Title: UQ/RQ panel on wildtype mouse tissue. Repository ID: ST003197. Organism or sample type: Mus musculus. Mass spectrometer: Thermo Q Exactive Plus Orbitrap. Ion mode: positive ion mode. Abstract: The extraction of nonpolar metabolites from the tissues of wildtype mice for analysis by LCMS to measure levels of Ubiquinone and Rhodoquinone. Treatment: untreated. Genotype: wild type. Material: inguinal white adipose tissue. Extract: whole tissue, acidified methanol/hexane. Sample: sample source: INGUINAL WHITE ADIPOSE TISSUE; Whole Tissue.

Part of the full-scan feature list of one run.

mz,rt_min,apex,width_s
713.6,5.11,5.7e4,6
820.7,5.11,5.4e4,7
606.6,5.12,1.7e5,4
601.5,5.12,1.4e5,9
815.7,5.12,1.2e5,4
966.8,5.13,6.5e4,7
987.7,5.13,5.2e4,9
919.7,5.15,1.2e6,8
879.8,5.15,7.5e5,7
893.7,5.16,2.0e6,8
853.7,5.16,1.1e6,7
827.7,5.16,5.2e5,6
801.7,5.16,8.6e4,6
703.5,5.16,7.9e4,4
687.6,5.16,6.7e4,4
682.6,5.16,5.9e4,4
808.7,5.16,5.1e4,10
888.8,5.17,1.4e6,10
914.8,5.17,9.2e5,9
835.7,5.17,9.9e4,6
939.8,5.18,4.8e5,5
955.7,5.18,1.0e5,6
617.5,5.18,7.4e4,5
934.8,5.19,8.6e4,2
615.5,5.19,4.9e4,7
913.8,5.20,7.9e5,5
929.7,5.20,1.6e5,5
612.6,5.20,6.1e4,6
876.8,5.23,3.2e5,5
902.8,5.23,2.3e5,6
850.8,5.24,1.6e5,6
942.8,5.24,1.5e5,18
906.8,5.24,6.2e4,10
963.7,5.25,1.7e5,4
838.8,5.25,1.2e5,4
702.4,5.25,6.7e4,11
636.6,5.26,8.8e4,7
601.5,5.27,3.3e5,4
620.6,5.27,8.7e4,4
618.6,5.27,7.7e4,4
847.7,5.28,1.9e5,3
874.8,5.28,1.4e5,9
702.5,5.29,5.3e4,2
684.2,5.30,1.2e6,2
838.8,5.30,3.6e5,3
612.6,5.30,7.8e4,11
821.7,5.30,6.0e4,6
631.6,5.30,5.9e4,12
822.7,5.30,5.2e4,7
869.7,5.31,1.8e6,9
864.8,5.31,1.2e6,7
885.7,5.31,1.1e6,8
843.7,5.31,5.2e5,8
859.7,5.31,2.9e5,7
829.7,5.31,2.3e5,11
705.1,5.31,1.9e5,2
603.5,5.31,1.5e5,8
911.7,5.32,1.5e6,6
601.5,5.32,3.9e5,4
615.6,5.32,2.9e5,8
707.1,5.32,1.2e5,4
638.7,5.32,5.4e4,6
895.7,5.33,2.5e6,6
921.8,5.33,1.4e6,9
685.2,5.33,1.1e6,4
937.7,5.33,9.2e5,9
916.8,5.33,8.3e5,9
686.2,5.33,8.3e5,2
881.8,5.33,4.8e5,9
817.7,5.33,5.8e4,6
890.8,5.34,1.6e6,9
600.5,5.34,6.6e4,6
855.7,5.35,7.0e5,10
601.5,5.35,3.8e5,3
634.6,5.36,1.1e5,5
669.4,5.36,5.6e4,102
628.4,5.39,9.3e4,5
947.8,5.39,7.2e4,13
650.6,5.39,5.8e4,3
638.7,5.39,5.2e4,5
862.8,5.40,4.2e5,9
615.6,5.40,2.6e5,4
608.6,5.40,7.9e4,2
989.7,5.40,5.1e4,12
867.7,5.41,7.4e5,8
836.7,5.41,1.2e5,6
919.7,5.42,7.4e5,7
634.6,5.42,1.4e5,3
608.6,5.42,9.9e4,4
857.7,5.42,9.0e4,4
893.7,5.43,1.1e6,9
888.8,5.43,5.5e5,8
632.6,5.43,1.8e5,5
699.6,5.43,6.3e4,3
617.5,5.43,5.0e4,4
942.8,5.44,7.6e4,4
930.8,5.44,6.4e4,4
650.6,5.45,1.9e5,4
721.6,5.45,5.1e4,5
939.7,5.47,4.6e5,10
965.7,5.47,4.0e5,4
918.8,5.47,3.2e5,12
944.8,5.47,2.6e5,5
883.7,5.48,3.5e5,11
949.7,5.48,1.8e5,5
904.8,5.48,1.5e5,7
878.8,5.50,1.4e5,9
852.8,5.51,5.6e4,6
601.5,5.52,2.1e5,8
632.6,5.52,9.3e4,7
876.8,5.54,1.1e5,9
837.6,5.54,1.0e5,6
811.6,5.54,5.8e4,6
816.7,5.55,6.7e4,6
842.7,5.57,1.6e5,7
847.7,5.57,1.0e5,7
915.7,5.58,7.4e5,8
889.7,5.58,5.1e5,8
899.7,5.58,4.6e5,11
863.6,5.58,2.1e5,7
850.8,5.58,7.2e4,10
887.7,5.59,3.7e5,10
849.8,5.59,7.5e4,9
871.7,5.60,8.6e5,6
866.8,5.61,4.1e5,9
845.7,5.61,9.0e4,4
883.8,5.62,1.0e5,5
923.8,5.63,7.2e5,12
918.8,5.63,3.1e5,8
603.5,5.63,2.3e5,13
839.7,5.63,5.1e4,10
897.8,5.64,1.3e6,9
871.7,5.64,7.3e5,5
892.8,5.64,6.0e5,11
914.7,5.64,4.1e5,12
601.5,5.64,2.3e5,4
857.8,5.64,1.3e5,23
845.7,5.64,1.1e5,6
602.5,5.64,1.0e5,4
612.6,5.64,7.3e4,12
861.7,5.64,6.0e4,10
840.8,5.65,5.2e4,7
944.8,5.66,6.1e4,2
916.8,5.67,1.7e5,7
921.8,5.68,5.4e5,14
686.4,5.68,5.1e4,55
601.5,5.69,1.3e5,10
890.8,5.71,2.9e5,10
864.8,5.72,1.6e5,9
922.8,5.73,3.0e5,13
919.8,5.75,6.2e4,3
664.5,5.78,1.1e5,4
946.8,5.79,2.7e5,5
951.7,5.79,2.7e5,6
967.7,5.80,4.3e5,5
612.6,5.80,6.0e4,4
941.7,5.81,6.7e5,9
925.7,5.81,3.8e5,10
845.7,5.84,1.0e5,2
844.7,5.85,2.8e5,3
865.7,5.86,4.2e5,3
901.7,5.87,5.8e5,4
759.2,5.87,8.2e4,2
612.6,5.87,6.0e4,5
849.7,5.88,2.9e5,9
600.5,5.88,5.0e4,6
823.7,5.89,1.1e5,7
917.7,5.90,1.2e6,7
891.7,5.90,9.7e5,10
896.8,5.90,6.8e5,8
901.7,5.90,6.6e5,5
875.7,5.90,5.9e5,8
870.8,5.90,5.9e5,10
865.7,5.90,4.9e5,6
839.7,5.90,1.8e5,6
818.7,5.90,1.2e5,6
853.7,5.90,7.1e4,7
879.8,5.90,6.3e4,8
760.2,5.91,2.7e5,2
813.6,5.91,4.9e4,8
758.2,5.96,8.4e5,6
760.2,5.96,5.1e5,5
853.7,5.96,6.4e4,4
779.2,5.96,6.1e4,7
664.5,6.04,9.9e4,4
685.4,6.04,7.8e4,22
923.8,6.05,2.8e5,16
640.6,6.05,9.4e4,4
603.5,6.06,7.5e4,6
668.6,6.10,9.0e4,5
890.7,6.10,5.1e4,9
906.7,6.11,7.2e4,8
880.7,6.11,6.4e4,8
863.7,6.12,8.1e4,7
858.8,6.12,6.0e4,7
641.6,6.12,5.0e4,10
853.7,6.14,5.8e4,7
640.6,6.16,1.2e5,12
603.5,6.16,7.9e4,30
610.6,6.17,6.2e4,12
